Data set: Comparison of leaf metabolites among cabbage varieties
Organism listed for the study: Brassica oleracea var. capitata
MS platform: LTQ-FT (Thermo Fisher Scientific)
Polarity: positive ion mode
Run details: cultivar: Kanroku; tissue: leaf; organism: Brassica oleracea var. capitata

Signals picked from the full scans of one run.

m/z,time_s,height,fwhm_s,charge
844.679,3136,2.9e4,55,-
852.248,3136,9.2e3,12,-
352.321,3138,2.3e4,14,-
811.920,3138,2.3e4,60,-
470.403,3138,1.8e4,10,-
1384.397,3138,1.3e4,67,1
570.458,3138,1.2e4,30,-
1066.642,3138,1.2e4,59,-
469.400,3140,2.5e4,15,-
864.655,3140,2.3e4,49,-
1231.750,3140,1.7e4,20,-
1280.212,3140,8.5e3,10,-
842.625,3142,2.2e4,58,1
1450.947,3142,1.3e4,23,-
215.848,3142,1.2e4,15,-
810.938,3142,7.7e3,13,-
610.306,3142,6.9e3,20,-
1443.402,3143,1.2e4,12,-
1141.576,3143,8.6e3,25,-
382.029,3148,2.9e4,11,-
309.997,3148,2.7e4,8,-
842.653,3148,1.6e4,48,-
1444.404,3148,1.2e4,29,-
777.553,3150,9.9e3,45,-
469.353,3152,2.7e4,30,-
794.562,3152,1.9e4,24,1
1139.618,3152,1.6e4,23,-
311.994,3152,1.0e4,32,-
308.000,3153,3.9e4,14,-
235.165,3153,1.5e4,24,-
1014.500,3153,1.4e4,18,-
843.657,3153,1.3e4,51,-
610.298,3153,1.2e4,27,-
729.373,3153,1.0e4,9,-
842.714,3153,7.7e3,43,-
377.049,3153,7.3e3,9,-
307.994,3153,5.1e3,12,-
381.035,3155,4.6e4,25,-
1385.824,3155,2.5e4,23,1
1368.383,3155,2.2e4,63,-
815.507,3155,1.7e4,29,-
794.536,3155,1.7e4,30,1
1123.828,3155,8.8e3,14,-
607.280,3156,4.8e4,20,-
770.579,3156,1.4e4,38,-
1123.431,3156,4.6e3,17,-
629.273,3158,1.4e4,19,-
1107.676,3158,1.4e4,61,-
704.210,3158,1.4e4,20,-
777.233,3158,1.2e4,12,-
615.498,3159,4.0e4,53,1
382.029,3159,3.2e4,55,-
716.229,3159,1.2e4,44,-
606.283,3159,1.0e4,30,-
608.307,3160,3.9e4,23,-
1213.577,3160,2.2e4,16,1
799.534,3162,4.0e4,29,1
726.285,3162,4.8e3,16,-
380.028,3164,2.3e4,19,-
655.276,3164,1.8e4,22,-
997.568,3164,8.9e3,7,-
379.047,3164,8.4e3,26,-
1126.618,3164,7.2e3,21,-
1125.762,3165,1.2e4,44,-
794.598,3165,7.7e3,6,-
816.512,3166,1.3e4,19,-
1141.582,3166,1.2e4,19,-
648.353,3168,2.8e4,10,1
727.303,3169,6.7e3,11,-
817.644,3171,9.9e3,21,-
1387.836,3171,7.1e3,12,-
309.997,3172,2.8e4,18,-
556.173,3172,9.7e3,21,-
1140.736,3172,7.9e3,73,-
1106.672,3174,2.8e4,290,-
397.383,3174,1.1e4,49,-
925.272,3174,1.1e4,62,-
378.018,3176,1.4e4,14,-
1219.780,3176,1.3e4,9,-
818.663,3176,9.8e3,6,-
377.037,3177,1.9e4,31,-
1383.398,3177,1.6e4,9,-
1139.696,3177,1.4e4,12,-
810.436,3177,1.1e4,11,-
1123.826,3177,8.3e3,12,-
610.306,3177,6.4e3,9,-
381.035,3180,3.8e4,8,-
1014.500,3180,1.5e4,34,-
496.117,3180,9.6e3,20,-
1119.817,3180,6.1e3,11,-
1121.642,3182,2.2e4,124,-
726.343,3182,1.6e4,20,-
555.175,3182,1.3e4,34,-
727.348,3182,1.2e4,72,-
810.939,3182,7.3e3,23,-
469.354,3183,2.3e4,29,-
495.124,3183,5.9e3,14,-
702.214,3185,4.5e4,164,1
235.165,3185,3.8e4,18,-
1140.579,3185,1.5e4,88,-
609.238,3185,1.2e4,87,-
539.610,3185,9.9e3,14,-
381.035,3186,4.5e4,65,-
1123.753,3186,4.4e4,279,-
309.998,3186,2.4e4,12,-
380.039,3186,2.2e4,21,-
842.696,3186,7.1e3,11,-
308.000,3188,3.5e4,17,-
726.391,3188,2.3e4,131,-
1318.758,3188,1.2e4,15,-
886.557,3189,1.3e4,64,-
816.613,3189,1.2e4,71,-
359.745,3189,1.0e4,12,-
1121.733,3189,9.6e3,23,-
816.678,3189,8.2e3,11,-
817.661,3191,4.5e4,49,1
235.165,3192,3.8e4,5,-
726.344,3192,2.0e4,13,-
726.472,3192,1.2e4,9,-
708.468,3192,1.0e4,22,-
728.366,3194,4.0e4,131,1
796.595,3194,2.3e4,31,1
610.296,3194,1.4e4,17,-
378.049,3194,9.2e3,52,-
237.187,3194,8.6e3,15,-
1101.796,3194,6.2e3,8,-
495.099,3194,6.1e3,9,-
379.034,3195,1.2e4,19,-
1382.399,3195,1.1e4,22,-
1372.381,3195,1.0e4,31,-
777.233,3197,1.2e4,48,-
382.037,3197,5.1e3,17,-
269.808,3199,1.2e4,16,-
641.271,3199,1.1e4,57,-
1125.541,3199,9.1e3,29,-
727.302,3199,6.0e3,14,-
430.371,3200,2.0e4,64,-
380.027,3200,1.8e4,13,-
816.640,3200,1.5e4,60,-
1066.644,3200,1.0e4,25,-
493.101,3200,8.6e3,11,-
1140.697,3200,8.4e3,33,-
630.192,3202,9.8e3,22,-
376.022,3203,2.1e4,14,-
726.299,3203,1.7e4,26,-
818.915,3203,1.4e4,19,-
1123.794,3203,1.4e4,27,-
1123.535,3205,3.2e4,34,-
1123.506,3205,1.4e4,54,-
541.281,3205,1.1e4,11,-
838.639,3206,1.2e4,33,1
1139.617,3208,1.3e4,28,-
1164.145,3208,1.1e4,13,-
1141.735,3208,8.4e3,8,-
381.028,3208,8.3e3,31,-
1141.580,3208,7.4e3,43,-
497.111,3210,1.7e4,77,-
1385.397,3210,1.3e4,52,-
998.289,3210,1.3e4,52,1
1443.407,3210,9.9e3,24,-
397.383,3210,8.0e3,9,-
1127.692,3211,1.5e4,102,-
311.995,3211,1.0e4,43,-
864.266,3211,7.3e3,16,-
308.000,3213,3.6e4,20,-
382.029,3213,3.1e4,19,-
1139.573,3213,1.9e4,67,-
824.543,3213,1.5e4,16,-
810.437,3213,9.5e3,59,-
359.740,3216,1.2e4,17,-
1383.400,3216,1.1e4,21,-
1015.501,3216,9.1e3,25,-
236.182,3217,3.1e4,56,-
1125.614,3217,2.5e4,241,1
609.270,3217,2.2e4,27,1
539.623,3217,1.7e4,57,-
811.907,3217,1.6e4,14,-
377.047,3217,1.1e4,36,-
496.117,3217,1.0e4,57,-
726.492,3217,8.6e3,20,-
1140.736,3217,7.4e3,43,-
1125.544,3217,6.4e3,19,-
1316.744,3219,1.5e4,70,-
726.475,3219,7.7e3,9,-
727.303,3219,5.7e3,13,-
235.165,3221,4.9e4,41,1
494.121,3221,1.2e4,41,-
308.000,3224,3.2e4,17,-
599.409,3224,2.5e4,21,1
727.395,3224,8.2e3,105,-
1101.635,3224,7.6e3,21,-
630.191,3225,1.1e4,44,-
1164.651,3225,9.4e3,19,-
696.350,3225,5.9e3,13,-
726.344,3227,3.0e4,43,-
777.233,3229,1.3e4,10,-
726.408,3229,4.6e3,11,-
309.997,3230,2.8e4,21,-
628.499,3230,1.6e4,17,-
738.507,3230,1.5e4,43,-
496.421,3230,1.4e4,17,-
1384.399,3230,1.2e4,40,-
729.369,3230,9.3e3,43,-
852.249,3230,9.2e3,19,-
826.560,3232,1.4e4,38,-
610.296,3232,9.0e3,9,-
607.303,3232,7.9e3,13,-
724.458,3232,7.5e3,36,-
728.515,3232,6.2e3,11,-
704.211,3232,5.7e3,11,-
725.495,3233,2.8e4,94,-
266.233,3233,1.6e4,75,-
740.523,3233,9.8e3,13,-
810.454,3233,7.2e3,13,-
1443.405,3235,1.1e4,16,-
641.271,3235,9.4e3,30,-
726.508,3236,4.9e4,130,1
308.000,3236,3.2e4,8,-
609.293,3236,3.0e4,14,-
309.997,3236,2.7e4,13,-
269.813,3236,1.1e4,13,-
235.186,3236,1.1e4,54,-
1114.730,3236,9.4e3,11,-
1126.614,3236,8.5e3,13,-
271.188,3236,7.3e3,11,-
1140.698,3236,6.0e3,13,-
818.413,3238,1.6e4,37,2
236.169,3238,8.0e3,37,-
810.339,3238,5.9e3,13,-
495.099,3238,5.5e3,16,-
1139.620,3240,1.2e4,11,-
1118.792,3240,5.6e3,8,-
1219.780,3241,1.4e4,24,-
924.271,3241,1.4e4,97,-
999.289,3241,9.0e3,13,-
377.047,3243,9.7e3,6,-
1123.535,3244,2.5e4,96,-
708.468,3244,1.1e4,29,-
810.939,3244,1.0e4,48,-
1060.681,3244,6.8e3,19,-
610.213,3244,5.0e3,16,-
810.455,3244,4.7e3,10,2
377.038,3246,1.9e4,54,-
1317.754,3246,1.8e4,89,-
729.447,3248,1.5e4,49,-
1165.155,3248,9.6e3,29,-
726.526,3248,7.2e3,19,-
1139.735,3248,6.4e3,22,-
584.473,3249,1.8e4,19,-
266.232,3249,1.3e4,13,-
824.543,3249,1.3e4,45,-
363.171,3249,1.1e4,11,-
235.168,3249,8.2e3,11,-
1102.632,3249,4.5e3,25,-
235.165,3251,3.9e4,24,-
378.018,3251,1.4e4,29,-
609.314,3251,4.6e3,11,-
540.447,3252,1.4e4,22,-
452.394,3252,6.6e3,13,-
271.188,3254,8.1e3,19,-
818.914,3256,1.3e4,29,-
359.745,3256,9.2e3,11,-
308.000,3257,3.2e4,19,-
309.997,3257,2.4e4,16,-
376.021,3257,1.6e4,13,-
1318.757,3257,1.3e4,62,-
825.546,3257,8.5e3,13,-
852.249,3257,8.1e3,16,-
1101.611,3257,6.8e3,21,-
381.035,3259,3.9e4,40,-
767.550,3259,3.3e4,27,1
282.278,3259,2.3e4,16,-
587.467,3259,1.4e4,25,-
1123.791,3259,1.2e4,22,-
724.456,3259,4.8e3,10,-
469.354,3260,2.7e4,82,-
610.296,3260,9.1e3,11,-
359.749,3262,1.2e4,13,-
1372.380,3264,1.5e4,19,-
766.532,3264,1.4e4,17,-
766.511,3264,1.2e4,33,-
539.632,3264,1.0e4,13,-
771.502,3265,2.2e4,21,-
266.232,3265,1.6e4,38,-
709.481,3265,1.5e4,45,-
282.273,3267,7.8e3,11,-
1139.693,3267,7.2e3,6,-
381.027,3267,5.6e3,16,-
269.812,3268,1.0e4,6,-
359.741,3268,9.8e3,55,-
717.571,3268,6.1e3,11,-
927.588,3270,2.3e4,16,-
1218.776,3270,1.7e4,99,-
376.022,3270,1.4e4,16,-
308.000,3271,3.4e4,35,-
309.997,3271,2.3e4,19,1
235.185,3271,1.2e4,42,-
931.540,3271,1.1e4,19,-
359.752,3271,1.0e4,9,-
1126.606,3271,7.2e3,22,-
926.527,3271,6.8e3,8,-
766.582,3271,5.4e3,8,-
842.626,3273,8.5e3,26,-
926.585,3275,4.2e4,13,-
1066.643,3275,1.0e4,9,-
1383.397,3275,9.9e3,35,-
999.290,3275,9.1e3,8,-
708.468,3275,7.7e3,19,-
1101.765,3275,6.8e3,16,-
378.018,3276,9.1e3,13,-
236.187,3276,6.7e3,11,-
469.353,3278,2.0e4,6,-
496.117,3279,8.9e3,21,-
1139.576,3281,1.2e4,31,-
724.456,3281,6.0e3,16,-
727.347,3281,4.8e3,6,-
772.594,3283,1.6e4,34,-
1015.500,3283,8.7e3,21,-
271.188,3283,5.3e3,14,-
845.692,3284,1.8e4,28,-
1295.361,3284,1.0e4,13,-
1126.620,3284,7.8e3,20,-
1382.396,3284,7.2e3,16,-
842.653,3284,5.6e3,7,-
376.021,3286,1.2e4,13,-
269.807,3286,8.6e3,23,-
843.629,3286,4.6e3,13,-
309.997,3288,2.6e4,16,-
235.165,3288,2.5e4,26,-
939.603,3289,1.4e4,20,1
377.046,3289,1.0e4,27,-
377.050,3289,5.6e3,24,-
235.161,3289,5.2e3,20,-
1014.499,3291,1.1e4,35,-
539.639,3291,1.1e4,16,-
1385.399,3291,1.1e4,26,-
584.473,3291,9.8e3,12,-
612.207,3291,8.8e3,16,-
237.187,3291,8.5e3,18,-
378.049,3291,8.3e3,21,-
1124.797,3291,7.5e3,34,-
842.672,3292,4.2e4,29,1
934.648,3292,4.1e4,26,-
266.232,3292,1.2e4,8,-
777.233,3292,1.0e4,12,-
1085.694,3292,9.0e3,18,-
610.273,3292,8.8e3,10,-
1123.508,3292,5.8e3,21,-
469.354,3294,2.4e4,23,-
1139.619,3294,1.4e4,12,-
1101.611,3294,1.0e4,8,-
702.550,3294,6.5e3,12,-
540.446,3297,1.1e4,10,-
934.591,3297,6.4e3,13,-
376.051,3303,1.8e4,18,-
376.020,3303,1.7e4,13,-
539.629,3303,1.7e4,28,-
810.957,3304,3.5e4,22,-
269.814,3304,1.9e4,10,-
269.809,3304,1.4e4,17,-
1495.780,3306,2.2e4,29,-
235.174,3306,1.9e4,50,-
553.263,3306,1.5e4,20,-
812.405,3306,1.3e4,19,-
545.944,3307,4.2e4,13,-
641.271,3307,3.5e4,33,-
812.422,3307,3.5e4,30,-
1080.221,3307,2.5e4,14,3
609.314,3307,2.0e4,28,-
608.268,3307,1.3e4,25,-
540.932,3309,1.8e4,11,-
223.528,3309,8.7e3,15,-
818.398,3311,2.3e4,11,-
1362.266,3312,3.9e4,19,-
811.901,3312,2.5e4,21,-
311.988,3312,2.3e4,9,-
1102.618,3312,1.5e4,17,-
818.369,3312,1.3e4,16,-
1115.558,3314,4.6e4,16,-
810.456,3314,4.0e4,21,1
541.617,3314,2.3e4,6,-
267.951,3314,2.1e4,6,-
265.954,3314,2.0e4,5,-
810.477,3314,1.2e4,17,-
811.943,3314,1.2e4,20,-
1115.025,3314,1.0e4,13,-
611.268,3314,9.6e3,14,-
1114.982,3314,8.4e3,6,-
309.986,3315,2.0e4,9,-
611.278,3315,1.4e4,14,-
311.999,3317,2.2e4,9,-
534.937,3317,1.7e4,19,-
1217.519,3317,1.2e4,33,-
1118.654,3320,6.7e3,14,-
819.918,3323,9.5e3,17,-
1361.166,3323,4.6e3,14,-
309.986,3325,1.8e4,11,-
609.229,3325,1.2e4,8,-
307.989,3326,2.4e4,6,-
810.980,3326,1.1e4,19,-
